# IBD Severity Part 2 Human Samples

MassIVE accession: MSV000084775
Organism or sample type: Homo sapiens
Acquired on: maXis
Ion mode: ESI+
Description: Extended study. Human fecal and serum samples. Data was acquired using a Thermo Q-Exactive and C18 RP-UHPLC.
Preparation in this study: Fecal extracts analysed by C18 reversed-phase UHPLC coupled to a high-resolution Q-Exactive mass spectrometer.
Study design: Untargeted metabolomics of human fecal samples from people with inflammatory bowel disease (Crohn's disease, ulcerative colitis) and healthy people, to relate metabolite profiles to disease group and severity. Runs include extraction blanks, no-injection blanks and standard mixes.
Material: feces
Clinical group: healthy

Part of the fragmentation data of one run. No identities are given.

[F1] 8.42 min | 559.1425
m/e	208.036	223.061	225.059	283.049	299.058	301.063	301.215	355.076	357.070	358.080
rel_int	606	606	965	430	444	549	965	549	1000	465

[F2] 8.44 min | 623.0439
m/e	289.943	331.957	351.954	393.971	395.969	413.976	415.979	455.989	475.993	476.996	477.988	540.007	541.010	558.019
rel_int	77	143	44	188	46	129	69	200	226	45	412	1000	136	395

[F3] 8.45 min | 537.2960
m/e	73.046	167.054	207.033	223.064	224.065	225.045	281.054	285.008	287.012	299.059	300.061	355.071	356.070	357.074	435.250	507.281	509.292	535.269
rel_int	96	72	67	322	85	158	178	227	83	253	96	414	135	91	71	207	262	1000

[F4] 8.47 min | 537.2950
m/e	73.047	167.056	223.062	224.060	225.042	281.048	285.010	286.007	299.057	355.069	356.073	357.067	358.061	359.037	371.113	435.262	509.303	535.270
rel_int	303	280	696	153	297	274	620	212	384	873	306	191	146	204	153	183	183	1000

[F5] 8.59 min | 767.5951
m/e	221.154	261.187	275.201	309.260	337.248	339.260	355.261	356.262	357.280	358.283	359.284	373.275	374.280	729.543	730.547
rel_int	31	32	43	40	31	72	315	76	1000	239	102	127	40	156	112

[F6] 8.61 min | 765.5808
m/e	195.139	243.216	309.257	310.265	337.254	339.264	355.265	356.266	357.277	358.284	359.290	373.276	374.277	375.289	729.551	730.550	731.545
rel_int	35	48	113	42	120	69	453	100	1000	218	31	151	54	44	206	102	85

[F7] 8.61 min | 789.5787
m/e	787.149	787.550
rel_int	55	1000

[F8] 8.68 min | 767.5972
m/e	284.822	339.270	355.262	356.267	357.280	358.288	373.288	730.559
rel_int	71	113	96	68	1000	546	68	55

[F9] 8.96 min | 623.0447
m/e	331.956	351.957	393.970	413.977	415.972	416.955	455.986	457.992	475.996	477.990	478.993	540.006	541.007	558.016
rel_int	88	70	123	136	130	70	141	50	171	345	60	1000	119	293

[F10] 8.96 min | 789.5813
m/e	357.272	397.271	415.287
rel_int	1000	595	658

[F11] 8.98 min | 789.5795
m/e	358.285	415.283	787.550
rel_int	543	1000	716

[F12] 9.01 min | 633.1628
m/e	73.048	223.065	225.055	227.039	283.044	285.010	286.011	287.005	299.060	300.065	301.058	355.070	357.069	358.071	359.060	360.047	361.026	362.026
rel_int	327	449	180	242	219	376	247	339	357	371	228	606	1000	221	313	173	244	205

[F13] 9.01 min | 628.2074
m/e	73.047	223.065	225.044	267.003	281.046	282.048	285.010	286.006	299.063	300.062	355.070	356.070	357.069	359.033	360.028	372.098	373.089	430.090
rel_int	240	693	287	306	237	109	622	244	449	147	1000	424	312	232	241	123	108	105

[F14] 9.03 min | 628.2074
m/e	73.047	149.044	223.064	225.045	266.997	285.013	286.008	297.089	299.062	300.061	341.024	355.069	356.070	357.066	359.030	360.027	371.099	430.086
rel_int	266	113	616	127	183	294	149	109	406	184	130	1000	271	222	233	170	170	110

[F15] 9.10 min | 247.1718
m/e	76.934	83.058	107.061	124.086	125.090	148.088	149.092
rel_int	55	109	138	1000	107	244	66

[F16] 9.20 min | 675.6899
m/e	97.099	135.118	149.133	226.217	240.232	303.305	304.307	321.317	322.324	338.342	339.345	340.343
rel_int	64	58	47	42	53	134	34	237	80	1000	260	31

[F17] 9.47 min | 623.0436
m/e	289.943	331.957	351.960	393.970	413.977	415.971	455.985	457.982	475.994	477.991	478.984	540.006	541.010	558.017
rel_int	54	75	62	246	139	122	200	77	162	390	53	1000	114	302

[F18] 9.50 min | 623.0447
m/e	289.941	291.940	309.951	331.954	333.949	353.957	393.967	413.976	415.973	455.991	457.976	475.998	477.989	540.006	541.010	558.016	602.025
rel_int	76	61	63	89	52	51	187	117	121	186	49	203	486	1000	129	322	48

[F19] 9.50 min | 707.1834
m/e	223.065	224.060	297.085	301.061	327.864	355.069	356.069	357.073	358.066	359.018	360.035	373.098	374.102	429.088	449.106	704.525
rel_int	475	308	312	326	281	756	1000	457	276	299	326	272	516	425	389	285

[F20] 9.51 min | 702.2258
m/e	223.066	225.044	281.050	285.010	299.063	300.059	301.056	341.016	355.070	356.070	357.074	359.028	360.027	361.025	371.102	372.097	373.096	429.087
rel_int	394	189	176	241	588	173	147	204	1000	478	201	448	243	222	375	193	115	388

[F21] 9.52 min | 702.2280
m/e	73.048	167.056	223.064	224.062	225.070	281.051	285.010	297.082	299.059	341.016	355.071	356.071	357.068	359.030	360.025	361.027	371.098	429.093
rel_int	130	105	488	140	133	225	315	168	315	161	1000	481	155	606	206	128	249	247

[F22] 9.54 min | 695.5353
m/e	205.084	254.139	324.806	342.768	611.501
rel_int	732	686	1000	732	721

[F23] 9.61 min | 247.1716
m/e	66.032	74.937	83.060	92.949	107.060	124.086	125.089	148.087	165.112
rel_int	76	60	186	46	65	1000	120	304	146

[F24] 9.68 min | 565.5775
m/e	82.944	90.979	117.961	132.985	184.891	236.915	237.110	281.294	282.278	283.282	284.814	299.306	309.326	310.311	311.316	312.322	327.339	342.772
rel_int	45	56	42	45	68	54	51	73	1000	226	65	151	203	990	240	88	146	45

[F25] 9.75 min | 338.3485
m/e	69.070	71.086	79.055	81.070	83.086	88.076	91.054	93.070	95.086	97.064	97.101	100.077	107.086	109.101	111.080	121.100	128.108	135.116
rel_int	883	303	233	756	1000	405	322	474	805	401	678	388	331	376	286	300	254	450

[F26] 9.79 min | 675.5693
m/e	147.117	149.136	195.140	203.035	209.075	215.182	247.168	261.183	265.251	283.263	311.279	321.323	338.345	339.267	339.346	357.280	358.281	673.529
rel_int	57	55	45	39	42	38	115	35	87	170	43	33	34	113	59	1000	157	63

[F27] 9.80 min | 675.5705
m/e	80.947	161.131	201.161	209.154	213.186	229.197	243.178	243.210	247.251	261.186	265.255	283.259	284.268	339.267	357.279	358.283	359.288	673.526
rel_int	58	78	46	62	76	46	44	45	65	105	69	102	63	196	1000	320	54	57

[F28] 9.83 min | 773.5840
m/e	163.074	343.769	358.279	359.288	446.704	771.694
rel_int	641	623	641	1000	538	632

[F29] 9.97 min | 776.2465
m/e	223.062	281.051	285.010	297.083	299.061	341.022	342.019	355.071	356.070	357.071	359.027	371.102	372.101	373.100	415.040	429.084	445.117	446.123
rel_int	219	150	77	174	283	125	95	1000	402	326	405	578	232	149	77	311	122	98

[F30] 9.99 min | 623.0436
m/e	125.992	269.934	291.934	331.951	351.965	353.954	393.968	413.981	415.975	455.984	457.982	475.994	477.990	478.992	540.005	541.004	558.017	559.020
rel_int	89	46	46	76	86	66	176	103	139	163	57	225	424	72	1000	116	479	54
